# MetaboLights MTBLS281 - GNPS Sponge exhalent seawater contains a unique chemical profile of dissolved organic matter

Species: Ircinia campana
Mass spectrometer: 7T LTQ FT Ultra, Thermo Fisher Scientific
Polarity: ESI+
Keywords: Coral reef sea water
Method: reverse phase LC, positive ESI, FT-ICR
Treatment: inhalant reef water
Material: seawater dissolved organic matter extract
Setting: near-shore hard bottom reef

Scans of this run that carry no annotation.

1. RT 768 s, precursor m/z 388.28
over 60%: 370.2228
5 to 25%: 371.1465 / 342.1617 / 344.1447 / 358.2520 / 327.2331 / 284.3059
up to 5%: 302.2281 / 286.1955 / 325.0470

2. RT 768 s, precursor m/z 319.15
over 60%: 301.0881
5 to 25%: 291.2456 / 275.1307 / 273.0702 / 287.2731 / 255.0875 / 283.0673 / 259.0092
up to 5%: 271.2260 / 289.1959

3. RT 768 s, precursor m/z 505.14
over 60%: 487.1388
5 to 25%: 486.1450 / 459.1043 / 461.2043 / 488.1328 / 475.0471 / 460.2158 / 495.9052 / 468.4823 / 472.3362 / 477.1447 / 377.3542 / 469.2546 / 457.2601 / 445.2897
up to 5%: 403.1918 / 439.1592 / 364.1657 / 442.3945 / 425.1846

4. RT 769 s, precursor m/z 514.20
over 60%: 496.1600
5 to 25%: 497.1584 / 495.1165 / 478.2750 / 481.9795 / 452.3703 / 505.1478 / 468.9405 / 466.2795 / 470.5107 / 468.0544 / 453.1608 / 479.0089 / 368.2206 / 483.9955 / 465.3989 / 454.1060
up to 5%: 486.2405 / 469.8380

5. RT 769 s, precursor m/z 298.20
over 60%: 238.1316
25 to 60%: 224.1143 / 280.1084
5 to 25%: 281.0474 / 254.1161 / 268.0829
up to 5%: 252.1563 / 270.1823

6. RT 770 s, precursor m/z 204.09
over 60%: 185.9870
25 to 60%: 125.8492
5 to 25%: 168.0884 / 176.1567 / 162.1199 / 138.0384 / 187.0170 / 146.0222 / 158.0688
up to 5%: 144.0355

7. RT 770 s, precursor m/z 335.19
over 60%: 317.1118
5 to 25%: 299.1307 / 318.1609 / 289.2135 / 335.1850 / 275.1836 / 305.0547 / 287.2202 / 291.0836 / 290.2297
up to 5%: 271.1872 / 307.1896

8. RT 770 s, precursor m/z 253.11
over 60%: 235.0323
5 to 25%: 207.0544 / 217.1984 / 225.1577 / 236.0997 / 197.0317 / 181.0690 / 191.0376 / 211.0983 / 209.1295 / 193.0956 / 208.0065
up to 5%: 139.0626 / 233.9931 / 189.1064

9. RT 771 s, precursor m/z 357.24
over 60%: 143.9512 / 297.1541 / 339.0459
25 to 60%: 282.2288
5 to 25%: 340.1148 / 313.1367 / 329.0589 / 321.1157 / 311.0854 / 326.9831 / 312.2175 / 254.3012 / 264.1332 / 324.9357
up to 5%: 299.1950 / 330.2447 / 295.2775

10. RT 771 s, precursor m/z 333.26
over 60%: 315.0468
25 to 60%: 289.1957
5 to 25%: 303.1207 / 288.2336 / 204.1763 / 205.2181 / 287.1965 / 316.1773 / 297.0799 / 166.2054 / 314.2450 / 231.1075 / 167.1297
up to 5%: 271.0986 / 151.9692 / 269.1390

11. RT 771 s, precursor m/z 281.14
over 60%: 263.0833
5 to 25%: 235.1164 / 245.1494 / 221.0614 / 239.2361 / 253.0579 / 264.1712
up to 5%: 203.0433 / 262.2404 / 251.1654

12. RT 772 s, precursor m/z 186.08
over 60%: 168.0128
25 to 60%: 143.9206
5 to 25%: 126.9420 / 125.9308 / 138.0456 / 153.9402 / 141.9445 / 139.9714
up to 5%: 59.8896 / 158.1546

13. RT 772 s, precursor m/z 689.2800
over 60%: 671.0489
25 to 60%: 670.1362
5 to 25%: 645.2175 / 627.1070 / 672.0066 / 644.2013 / 653.3743 / 659.1014 / 652.3362 / 666.6661 / 270.1357 / 643.3096 / 608.8851 / 640.4600 / 542.2686 / 660.2076 / 659.6348 / 628.2825 / 591.3636
up to 5%: 314.2374 / 600.7074 / 457.2606 / 626.3745 / 512.4637 / 680.1331 / 653.9153 / 616.4558

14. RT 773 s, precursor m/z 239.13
over 60%: 221.0302
5 to 25%: 193.1023 / 196.9743 / 211.0457 / 203.1312 / 195.1379 / 221.9825 / 179.0193
up to 5%: 207.0372 / 147.1544 / 167.0040

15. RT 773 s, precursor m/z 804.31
over 60%: 786.2690
25 to 60%: 768.3456
5 to 25%: 718.2036 / 794.5084 / 785.3570 / 759.7451 / 742.2836 / 760.4451 / 774.4027 / 342.3368 / 779.8188 / 787.2446 / 724.0394 / 519.6649 / 758.3401 / 608.8265 / 730.2666 / 744.2736 / 335.8235 / 687.3289 / 757.8337 / 727.3997
up to 5%: 729.1926 / 716.2164 / 728.2385 / 706.0921 / 413.0445 / 545.1642

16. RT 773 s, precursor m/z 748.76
over 60%: 730.1950
25 to 60%: 731.1588
5 to 25%: 712.1296 / 718.1877 / 713.0867 / 704.3265 / 705.3416 / 694.3947 / 724.7953 / 687.3932 / 686.3495 / 695.1709 / 689.2294 / 703.3221 / 630.6969
up to 5%: 719.1028 / 700.9083 / 702.1786 / 651.3116 / 655.9095 / 546.5400

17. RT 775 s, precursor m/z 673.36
over 60%: 655.4272
25 to 60%: 629.2542 / 636.9423 / 654.8701 / 637.6610 / 643.2728 / 654.3479
5 to 25%: 627.0394 / 611.1673 / 612.3809 / 656.1258 / 334.2886 / 610.5131 / 628.3712 / 664.5082 / 624.9297 / 575.2943 / 600.1418 / 623.1238 / 641.3666 / 573.1412 / 479.2396 / 664.0002 / 484.1599 / 400.3017 / 613.1244 / 599.4879 / 615.1867

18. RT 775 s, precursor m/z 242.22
over 60%: 140.0166 / 154.0640 / 224.0792
25 to 60%: 210.0859
5 to 25%: 225.0587 / 141.0352
up to 5%: 168.1278 / 196.0815 / 214.1419

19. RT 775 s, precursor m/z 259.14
over 60%: 213.0899
5 to 25%: 241.0420 / 231.0677

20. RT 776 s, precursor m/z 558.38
over 60%: 540.2079 / 427.1424
25 to 60%: 541.1055 / 399.0403
5 to 25%: 314.0650 / 523.2297 / 514.2626 / 522.3310 / 549.2438 / 358.3630 / 227.1136 / 296.3216 / 539.1811 / 496.2827 / 514.9014 / 513.1702 / 548.6441 / 409.1371 / 515.4515 / 528.2669 / 497.2164 / 345.0827 / 542.7732 / 526.1153 / 512.2664 / 430.2557 / 510.4315
up to 5%: 382.0067

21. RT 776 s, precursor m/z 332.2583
over 60%: 314.1172
25 to 60%: 288.2137 / 166.0231
5 to 25%: 286.1584 / 313.2380 / 152.1073 / 315.1088 / 296.2278 / 232.2632 / 138.0475 / 270.1339 / 150.0208 / 147.1139 / 193.1780
up to 5%: 304.2325 / 204.2281 / 302.1728 / 262.1529 / 124.0409 / 287.2384 / 260.2012 / 161.0526

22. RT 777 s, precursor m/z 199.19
over 60%: 180.9959
25 to 60%: 157.8375
5 to 25%: 163.0589 / 152.9887 / 171.1151 / 157.0583 / 108.1428 / 98.0114 / 181.9527 / 120.9413 / 140.0027 / 122.0550 / 184.0619 / 134.8641 / 141.1446 / 81.9799 / 139.0189 / 154.9297 / 168.9906
up to 5%: 99.9146 / 82.9996 / 97.0527 / 143.1590 / 112.0247

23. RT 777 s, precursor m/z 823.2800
over 60%: 805.1906
25 to 60%: 804.2473 / 787.2305
5 to 25%: 778.7289 / 800.8976 / 761.2557 / 525.1936 / 792.7247 / 791.2022 / 743.3159 / 734.3478 / 526.9123 / 736.4767 / 504.3238 / 719.2498 / 773.3295 / 777.2890 / 499.1872 / 814.0856 / 752.2249 / 808.2326
up to 5%: 635.6049 / 795.0251 / 548.3519 / 769.0543 / 461.2234 / 592.3425 / 663.4658

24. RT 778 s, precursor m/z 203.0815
over 60%: 184.9014
5 to 25%: 158.9769 / 156.9643

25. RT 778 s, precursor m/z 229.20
over 60%: 183.1173
25 to 60%: 211.0437
5 to 25%: 182.1783 / 201.1324
up to 5%: 214.1628 / 187.0212

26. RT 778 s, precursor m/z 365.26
over 60%: 347.1937
5 to 25%: 348.2127 / 319.2035 / 329.2329
up to 5%: 227.1458 / 346.1874

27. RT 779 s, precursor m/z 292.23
over 60%: 274.0497 / 247.1304
25 to 60%: 218.1112
5 to 25%: 246.1467 / 275.0312 / 140.0480 / 264.0920 / 248.1858 / 232.1198 / 250.2346 / 164.0814 / 190.0602 / 262.1278 / 273.0759
up to 5%: 249.0667 / 244.2838 / 222.2007 / 178.0669 / 219.1548

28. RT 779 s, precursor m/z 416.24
over 60%: 398.1198
25 to 60%: 398.9870
5 to 25%: 380.1668 / 370.2038 / 352.2200 / 372.2066
up to 5%: 354.1269 / 336.1896

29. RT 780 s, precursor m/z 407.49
over 60%: 389.1121
25 to 60%: 390.1136
5 to 25%: 371.1424 / 362.0858 / 361.0642 / 377.1205 / 363.1820 / 372.1617 / 246.2706 / 364.1573 / 379.0945 / 347.0178
up to 5%: 345.0912

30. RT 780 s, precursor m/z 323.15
over 60%: 305.0676
5 to 25%: 287.0757 / 295.3301 / 306.1333 / 277.1310 / 293.2347 / 263.1331 / 281.2897 / 258.9573 / 269.1501 / 279.1323 / 304.2216
up to 5%: 278.0693 / 249.0772 / 291.1964

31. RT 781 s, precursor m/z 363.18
over 60%: 345.1539
5 to 25%: 344.2831 / 327.0848 / 346.1571 / 317.1715 / 333.0223 / 303.1393 / 319.0853 / 299.1432 / 309.1980
up to 5%: 318.0165 / 315.2004

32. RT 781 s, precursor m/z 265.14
over 60%: 247.0089
5 to 25%: 219.0356 / 229.0806 / 237.0260 / 205.0018 / 191.0589 / 221.2076 / 223.0535
up to 5%: 207.0627

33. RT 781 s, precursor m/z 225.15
over 60%: 206.9662
25 to 60%: 179.0251
5 to 25%: 165.0886 / 183.0151 / 197.0919 / 189.0428 / 167.0536 / 137.0956 / 181.1337 / 160.9980
up to 5%: 180.1460 / 139.1215

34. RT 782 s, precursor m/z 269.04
over 60%: 251.0739
5 to 25%: 250.2845 / 223.1182 / 225.0189 / 233.0220 / 240.9934 / 207.0068 / 211.1675 / 227.1755 / 209.0811
up to 5%: 221.0760 / 252.0754 / 179.0110

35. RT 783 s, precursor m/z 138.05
over 60%: 95.8759
5 to 25%: 109.8793 / 96.9537 / 121.0499 / 95.0332
up to 5%: 119.0365

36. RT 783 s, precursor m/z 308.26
over 60%: 290.2659
5 to 25%: 248.1737 / 262.1889 / 291.1138 / 161.0463 / 119.0246 / 231.1328 / 133.0273 / 263.0664

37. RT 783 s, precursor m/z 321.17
over 60%: 303.1304
5 to 25%: 285.1268 / 275.1919 / 291.1586 / 277.1164 / 257.1689 / 293.0760
up to 5%: 267.0327 / 260.9933

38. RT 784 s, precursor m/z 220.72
over 60%: 203.0032 / 201.9919
5 to 25%: 175.0007 / 179.0981 / 193.0175 / 161.1487 / 176.0195 / 191.9506 / 174.2031 / 177.0550 / 162.9978 / 204.1030 / 165.0817 / 184.9939 / 191.0204 / 178.0666 / 137.0655
up to 5%: 121.0434

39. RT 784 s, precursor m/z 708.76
over 60%: 690.1059 / 691.1905
25 to 60%: 690.6277
5 to 25%: 678.3154 / 673.1505 / 672.2590 / 679.0417 / 664.1310 / 665.3983 / 676.1981 / 628.1018 / 661.9708 / 686.3503 / 660.6573 / 643.1757 / 460.3526 / 496.2735 / 632.4858 / 681.3074 / 402.1730 / 647.1862 / 666.2466 / 645.1507 / 378.2391 / 646.1913
up to 5%: 664.8443 / 618.4070 / 580.1016

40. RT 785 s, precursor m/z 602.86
over 60%: 585.1822 / 584.2015
25 to 60%: 566.3306
5 to 25%: 567.1584 / 559.3050 / 558.2610 / 573.2402 / 540.1398 / 572.2925 / 570.2523 / 554.2447 / 586.0042 / 565.7098 / 541.1099 / 512.1974 / 587.6631 / 556.3245 / 470.9887 / 394.1437 / 557.2463 / 549.2392 / 475.4148 / 539.2387 / 416.2434 / 522.1542
up to 5%: 521.2166 / 485.4949 / 412.3910

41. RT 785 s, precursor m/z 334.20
over 60%: 316.1415
25 to 60%: 232.9957
5 to 25%: 317.1983 / 288.2967 / 110.9933 / 304.2724 / 302.1708 / 289.2126 / 298.1671 / 290.1007 / 180.1938 / 274.0673
up to 5%: 306.1524 / 246.2386

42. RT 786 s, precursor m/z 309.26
over 60%: 291.0862 / 290.2719
5 to 25%: 263.1276 / 262.2328 / 161.0766 / 292.0042 / 248.2904 / 249.2369 / 133.0443 / 273.0857 / 119.0094 / 264.1288 / 231.1468 / 279.1505 / 245.1570
up to 5%: 281.1703 / 221.0175

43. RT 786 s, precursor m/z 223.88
over 60%: 205.0349 / 205.9926
5 to 25%: 164.9168 / 177.1331 / 181.0533 / 195.0607 / 163.1383 / 209.1241 / 179.0880 / 178.0368 / 206.8654 / 196.1037 / 180.0610 / 183.0029 / 182.1170 / 150.0854 / 159.0977 / 164.0037 / 187.1884
up to 5%: 161.0693 / 167.1400 / 149.1456

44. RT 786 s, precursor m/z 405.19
over 60%: 387.1115
5 to 25%: 388.0587 / 369.0600 / 341.2152 / 386.2053 / 359.0689 / 361.1785 / 375.1518 / 343.1257 / 323.1349 / 377.2677 / 331.1909 / 360.1875
up to 5%: 344.9870 / 363.1653

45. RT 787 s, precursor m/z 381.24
over 60%: 143.9785 / 321.2315 / 363.0262
5 to 25%: 345.2124 / 337.1178 / 351.2359 / 335.1108 / 364.0006 / 238.1311 / 319.2416 / 203.1162 / 161.1297
up to 5%: 339.2366 / 306.2288 / 321.8447 / 307.2360

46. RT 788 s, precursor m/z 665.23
over 60%: 647.2048
5 to 25%: 646.2947 / 648.0609 / 633.1840 / 621.3283 / 634.4329 / 629.2742 / 566.8885 / 631.8502 / 655.6434 / 604.0840 / 628.3090 / 620.6349 / 630.1857 / 585.0986 / 537.2490
up to 5%: 494.2513 / 601.4544 / 643.4110

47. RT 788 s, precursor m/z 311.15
over 60%: 293.0971
5 to 25%: 265.0916 / 283.1422 / 281.2688 / 275.1673 / 267.2106 / 250.9722 / 294.2202 / 266.2064
up to 5%: 283.9840 / 233.0139

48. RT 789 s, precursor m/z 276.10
over 60%: 258.0974
5 to 25%: 230.1269 / 259.0179 / 234.1805 / 231.9554 / 248.1047 / 202.1066 / 240.2554
up to 5%: 215.9840

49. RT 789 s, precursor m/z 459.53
over 60%: 441.1609
25 to 60%: 442.1941
5 to 25%: 423.0956 / 415.1545 / 413.0686 / 429.2774 / 416.2857 / 414.1561 / 424.2896 / 397.3301 / 399.0797 / 443.1133 / 450.9105 / 416.9206 / 395.2022
up to 5%: 405.1794 / 359.1612 / 361.1787 / 432.1930 / 431.2071

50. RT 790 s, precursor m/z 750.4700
over 60%: 732.1884
25 to 60%: 714.2917
5 to 25%: 732.9624 / 696.5466 / 741.1652 / 706.1711 / 622.1842
up to 5%: 676.3428 / 723.0665 / 720.2394 / 701.7892 / 678.9299 / 678.1009 / 672.0828

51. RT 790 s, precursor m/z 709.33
over 60%: 691.1190
5 to 25%: 673.0319 / 664.9274 / 646.9904 / 674.1464 / 679.2399 / 611.3147
up to 5%: 651.4188 / 692.0376 / 634.2428 / 623.7143 / 344.3714
